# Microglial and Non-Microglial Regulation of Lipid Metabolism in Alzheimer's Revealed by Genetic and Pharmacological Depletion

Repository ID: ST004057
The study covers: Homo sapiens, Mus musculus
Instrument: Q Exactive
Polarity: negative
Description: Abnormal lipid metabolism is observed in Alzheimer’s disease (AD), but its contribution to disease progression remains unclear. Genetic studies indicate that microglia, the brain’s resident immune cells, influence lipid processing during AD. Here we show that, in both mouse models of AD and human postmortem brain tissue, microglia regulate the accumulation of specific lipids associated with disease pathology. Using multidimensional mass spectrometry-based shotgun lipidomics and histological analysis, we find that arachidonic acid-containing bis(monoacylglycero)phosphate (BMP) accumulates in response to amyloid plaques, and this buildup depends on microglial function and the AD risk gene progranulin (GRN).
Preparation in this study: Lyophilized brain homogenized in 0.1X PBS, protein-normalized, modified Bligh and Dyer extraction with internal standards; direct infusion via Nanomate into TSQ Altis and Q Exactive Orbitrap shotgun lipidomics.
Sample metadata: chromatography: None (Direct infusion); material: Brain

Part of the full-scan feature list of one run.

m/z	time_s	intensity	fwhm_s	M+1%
905.598	91	3.4e4	3	-
772.580	93	5.1e4	5	-
626.948	93	4.6e4	4	-
651.473	94	4.7e4	5	-
858.550	94	4.1e4	7	-
866.516	95	5.0e4	8	-
818.579	95	4.9e4	6	-
588.953	95	4.7e4	3	-
822.478	95	3.9e4	3	-
917.510	95	3.4e4	6	-
904.594	95	4.9e4	9	-
740.424	96	4.6e4	3	-
942.428	96	3.5e4	7	-
838.366	96	3.4e4	4	-
796.462	98	4.9e4	9	-
626.525	98	4.6e4	4	-
753.559	98	5.1e4	10	-
780.582	98	3.4e4	6	-
629.373	99	4.3e4	7	-
856.532	99	3.6e4	5	-
846.478	99	5.2e4	13	-
714.504	99	4.9e4	5	-
815.722	99	4.5e4	4	-
911.464	100	4.8e4	8	-
531.302	100	4.7e4	14	-
704.941	100	5.0e4	18	-
903.520	100	4.8e4	18	-
783.567	101	5.0e4	7	-
878.635	101	3.6e4	6	-
866.515	102	4.5e4	5	-
910.934	102	4.2e4	6	-
581.431	103	5.0e4	12	-
873.637	103	4.0e4	6	-
794.504	103	3.9e4	4	-
838.537	103	5.1e4	7	-
740.515	103	4.5e4	3	-
818.579	104	5.2e4	5	-
877.668	104	5.1e4	4	-
826.348	104	4.3e4	15	-
741.500	104	4.7e4	7	-
628.379	105	4.7e4	5	-
873.593	105	4.4e4	2	-
506.322	105	5.0e4	10	-
688.946	106	4.9e4	11	-
752.942	106	4.3e4	5	-
641.525	106	4.7e4	10	-
877.668	107	5.2e4	6	-
820.538	107	4.1e4	9	-
913.460	108	4.8e4	17	-
888.932	108	4.7e4	6	-
770.932	108	4.3e4	6	-
776.939	108	5.1e4	2	-
834.575	108	3.8e4	3	-
780.582	109	4.3e4	6	-
758.566	111	4.9e4	7	-
879.522	111	4.8e4	7	-
824.351	111	4.5e4	15	-
685.550	111	4.0e4	4	-
847.502	111	5.1e4	9	-
870.618	111	4.7e4	5	-
900.482	111	4.2e4	6	-
629.373	112	5.2e4	15	-
955.927	112	5.2e4	6	-
759.470	112	4.1e4	9	-
830.624	112	5.1e4	9	-
826.348	112	3.8e4	4	-
831.486	113	5.3e4	4	-
904.594	113	5.1e4	8	-
858.550	113	4.8e4	6	-
676.946	113	4.7e4	4	-
873.520	113	4.4e4	7	-
714.504	113	4.2e4	5	-
838.535	113	4.2e4	5	-
652.949	114	4.5e4	5	-
675.938	115	5.0e4	5	-
591.399	115	4.8e4	4	-
641.525	115	4.3e4	5	-
758.932	115	4.1e4	5	-
726.942	115	5.0e4	10	-
604.476	115	4.0e4	6	-
685.587	115	4.0e4	6	-
950.441	117	4.5e4	3	-
860.552	117	4.4e4	5	-
824.351	117	4.0e4	4	-
870.618	118	4.6e4	6	-
741.500	118	4.2e4	4	-
814.514	119	5.2e4	8	-
651.473	120	5.2e4	14	-
919.596	120	5.1e4	6	-
918.926	120	5.1e4	5	-
754.549	120	5.0e4	5	-
740.516	120	4.8e4	6	-
760.413	120	4.7e4	11	-
626.948	120	4.6e4	7	-
880.606	120	4.3e4	8	-
890.680	120	4.3e4	6	-
884.469	121	5.1e4	5	-
590.497	122	5.1e4	7	-
626.525	122	4.7e4	4	-
500.252	122	4.2e4	4	-
834.575	125	4.6e4	9	-
791.596	125	4.9e4	12	-
831.485	126	4.5e4	5	-
888.932	126	4.5e4	7	-
810.596	127	5.0e4	3	-
820.638	127	4.5e4	5	-
824.351	127	4.4e4	8	-
651.473	128	5.2e4	6	-
790.415	128	4.5e4	6	-
650.400	128	4.4e4	6	-
920.589	128	4.3e4	4	-
910.934	129	4.6e4	9	-
860.470	129	5.0e4	7	-
568.264	129	4.9e4	5	-
824.472	129	4.8e4	6	-
807.569	129	4.7e4	7	-
782.405	131	5.1e4	4	-
655.504	132	5.1e4	12	-
875.489	133	5.1e4	5	-
608.949	134	5.3e4	12	-
658.436	134	4.7e4	3	-
878.636	134	5.2e4	8	-
809.562	134	4.9e4	11	-
877.669	134	4.7e4	15	-
626.525	134	4.4e4	5	-
511.371	134	4.2e4	3	-
783.568	135	4.6e4	12	-
796.463	136	4.7e4	12	-
629.373	137	5.2e4	4	-
873.593	137	5.1e4	5	-
790.416	138	5.2e4	7	-
820.539	138	4.9e4	4	-
900.481	138	4.6e4	4	-
849.593	139	4.6e4	9	-
844.484	140	5.2e4	5	-
604.948	140	4.7e4	5	-
819.571	140	4.7e4	7	-
866.500	140	4.4e4	7	-
542.371	140	3.9e4	6	-
917.509	140	3.6e4	3	-
838.536	141	5.2e4	7	-
511.370	141	4.8e4	7	-
874.649	141	4.3e4	3	-
662.535	142	4.6e4	5	-
846.477	143	5.2e4	7	-
628.379	143	5.2e4	4	-
824.472	143	4.1e4	8	-
880.608	144	5.2e4	8	-
654.556	144	4.2e4	3	-
852.524	144	4.6e4	6	-
568.265	144	3.8e4	4	-
868.946	145	4.7e4	7	-
831.485	145	4.5e4	13	-
890.680	145	4.5e4	6	-
826.348	147	4.3e4	6	-
632.445	147	4.9e4	7	-
950.441	147	3.8e4	4	-
877.529	148	5.2e4	7	-
604.513	148	5.0e4	4	-
726.942	148	4.7e4	10	-
506.322	148	4.6e4	16	-
533.234	148	4.3e4	9	-
879.497	148	4.3e4	5	-
718.536	148	5.1e4	4	-
760.413	149	5.2e4	4	-
652.949	149	5.1e4	7	-
819.571	149	4.8e4	5	-
873.593	149	4.1e4	5	-
898.505	149	5.1e4	13	-
656.572	150	5.2e4	4	-
807.675	150	4.7e4	6	-
925.921	151	5.2e4	6	-
888.932	151	5.2e4	10	-
849.593	151	4.8e4	7	-
772.581	151	4.8e4	6	-
856.533	151	4.8e4	4	-
759.469	152	4.7e4	6	-
852.934	153	5.0e4	4	-
565.366	153	4.1e4	7	-
846.478	153	4.0e4	5	-
604.476	153	4.1e4	6	-
591.399	153	3.8e4	6	-
824.351	154	5.0e4	14	-
820.640	154	4.4e4	4	-
950.441	154	4.3e4	4	-
847.502	155	5.1e4	12	-
650.400	155	3.6e4	3	-
844.483	155	5.2e4	19	-
604.513	155	5.0e4	2	-
628.380	157	3.9e4	4	-
818.484	158	5.2e4	7	-
913.459	159	4.5e4	9	-
626.525	159	4.3e4	6	-
534.952	160	5.3e4	4	-
807.675	160	4.4e4	5	-
565.366	160	3.7e4	4	-
903.520	160	4.5e4	7	-
831.485	161	4.9e4	5	-
753.559	162	4.9e4	24	-
880.606	162	4.7e4	7	-
858.550	163	4.6e4	3	-
790.416	166	5.1e4	6	-
847.502	166	5.0e4	8	-
741.500	166	4.4e4	9	-
809.562	166	5.1e4	7	-
800.561	166	5.1e4	4	-
834.575	166	4.9e4	10	-
510.377	167	5.0e4	10	-
818.484	168	4.6e4	4	-
772.579	169	5.2e4	8	-
506.322	169	4.3e4	7	-
832.540	170	4.6e4	17	-
838.536	170	4.4e4	5	-
568.265	170	4.2e4	4	-
819.571	172	5.2e4	5	-
590.498	172	4.4e4	7	-
651.473	172	3.9e4	5	-
860.470	172	4.3e4	4	-
628.380	172	3.6e4	5	-
655.504	173	4.8e4	12	-
641.525	173	4.6e4	3	-
681.500	173	4.8e4	4	-
818.578	174	5.2e4	8	-
740.516	174	3.6e4	2	-
903.521	175	4.1e4	3	-
626.525	175	5.0e4	5	-
808.927	176	4.8e4	5	-
510.377	177	4.7e4	8	-
786.927	177	4.5e4	4	-
684.471	177	3.7e4	4	-
848.516	178	5.0e4	4	-
844.483	178	4.8e4	4	-
830.624	178	4.6e4	14	-
641.525	178	4.1e4	3	-
824.351	178	3.9e4	6	-
511.370	179	4.8e4	7	-
770.566	179	4.3e4	4	-
776.495	179	3.9e4	4	-
884.470	181	4.0e4	4	-
849.593	181	4.8e4	6	-
856.515	182	5.0e4	6	-
826.348	182	4.6e4	5	-
819.609	182	4.3e4	4	-
870.618	183	3.4e4	4	-
877.528	185	3.8e4	5	-
808.927	185	4.9e4	6	-
844.483	185	4.6e4	6	-
950.441	185	4.4e4	17	-
818.484	185	4.0e4	5	-
833.517	186	5.0e4	11	-
714.504	186	3.9e4	5	-
858.550	187	4.2e4	9	-
809.933	188	4.6e4	3	-
911.463	189	5.2e4	4	-
856.496	189	5.0e4	12	-
870.618	189	4.9e4	3	-
884.470	189	4.8e4	4	-
604.513	189	5.2e4	21	-
866.516	189	4.8e4	6	-
809.562	190	4.7e4	4	-
851.523	190	4.5e4	10	-
887.843	190	5.1e4	9	-
506.322	190	4.6e4	11	-
879.497	190	4.5e4	9	-
910.934	191	5.2e4	10	-
877.623	191	5.2e4	6	-
652.949	191	4.9e4	8	-
510.377	191	4.7e4	9	-
586.957	192	5.0e4	6	-
655.504	194	4.8e4	4	-
746.557	194	4.4e4	3	-
572.478	194	5.1e4	4	-
911.463	194	4.1e4	8	-
755.497	194	4.1e4	3	-
790.416	195	3.5e4	6	-
626.525	196	4.2e4	6	-
818.579	197	4.3e4	5	-
776.477	197	4.3e4	5	-
910.934	198	4.7e4	4	-
834.575	199	4.6e4	7	-
807.569	199	4.3e4	7	-
850.567	200	4.2e4	4	-
820.639	201	5.2e4	9	-
662.536	201	5.2e4	6	-
858.654	201	5.1e4	8	-
870.618	201	5.0e4	8	-
831.485	201	5.0e4	15	-
855.933	201	4.9e4	2	-
826.348	201	4.9e4	3	-
770.565	201	4.9e4	3	-
795.594	201	4.3e4	4	-
632.445	201	4.9e4	4	-
848.515	202	5.0e4	4	-
879.497	203	5.1e4	5	-
586.957	205	4.8e4	3	-
577.260	205	3.8e4	6	-
975.917	206	4.3e4	8	-
877.528	206	4.9e4	3	-
714.504	206	4.8e4	6	-
846.478	207	4.4e4	8	-
921.845	207	5.0e4	7	-
851.609	207	5.0e4	13	-
887.844	207	4.9e4	4	-
831.485	208	4.7e4	5	-
988.923	208	4.5e4	3	-
877.624	209	4.9e4	5	-
582.434	209	4.2e4	5	-
760.945	209	4.7e4	4	-
875.488	210	4.9e4	5	-
808.926	210	4.8e4	7	-
852.524	210	4.4e4	6	-
844.483	211	4.8e4	10	-
746.557	212	4.9e4	8	-
786.927	212	4.7e4	9	-
782.405	212	4.3e4	7	-
820.602	214	5.2e4	8	-
684.471	214	4.3e4	12	-
558.952	214	5.1e4	10	-
847.502	214	4.0e4	4	-
715.564	215	4.7e4	5	-
808.926	216	5.0e4	6	-
586.957	218	4.6e4	3	-
843.590	218	5.2e4	6	-
923.608	219	5.0e4	9	-
849.593	219	5.2e4	10	-
819.571	219	4.6e4	5	-
856.498	219	4.3e4	4	-
921.845	220	5.2e4	9	-
874.649	220	3.8e4	4	-
662.535	221	4.4e4	17	-
715.566	221	4.3e4	8	-
807.569	222	4.2e4	7	-
755.941	223	5.0e4	5	-
604.513	223	4.9e4	4	-
858.654	224	4.9e4	4	-
638.949	224	4.8e4	6	-
877.528	225	4.1e4	4	-
768.953	226	4.6e4	4	-
843.590	227	4.5e4	7	-
743.438	228	4.8e4	5	-
849.593	228	5.0e4	4	-
832.541	229	5.3e4	4	-
820.602	229	4.8e4	5	-
531.302	231	5.0e4	18	-
714.504	232	4.6e4	4	-
851.609	232	5.3e4	5	-
814.719	232	5.1e4	5	-
814.514	232	4.5e4	6	-
910.549	233	5.2e4	5	-
877.623	234	5.1e4	4	-
847.501	234	5.0e4	7	-
852.523	235	4.2e4	2	-
754.548	236	3.9e4	3	-
